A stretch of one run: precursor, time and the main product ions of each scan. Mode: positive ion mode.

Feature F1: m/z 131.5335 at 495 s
#mz int
62.9297 0.03
78.9994 0.03
79.9971 0.01
86.0969 0.01
88.0047 1.00
89.0024 0.48
90.0012 0.03
90.9771 0.01
97.0099 0.55
98.0076 0.25
98.9617 0.02
99.0064 0.02
100.0142 0.05
101.0123 0.02
106.0150 0.03
107.0128 0.01
109.0194 0.01
111.0204 0.06
112.0182 0.02
115.9642 0.44
116.9720 0.05
117.9596 0.20
118.9673 0.02
121.9662 0.02

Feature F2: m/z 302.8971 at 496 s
#mz int
57.9011 0.03
59.0612 0.08
70.0659 0.03
85.0768 0.07
88.0763 0.03
90.9771 1.00
91.0549 0.04
110.0716 0.04
124.0871 0.08
127.8769 0.04
165.1136 0.04
201.9089 0.04
215.1273 0.04

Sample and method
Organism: Homo sapiens
Instrument: Q Exactive
Run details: material: blood plasma
Title: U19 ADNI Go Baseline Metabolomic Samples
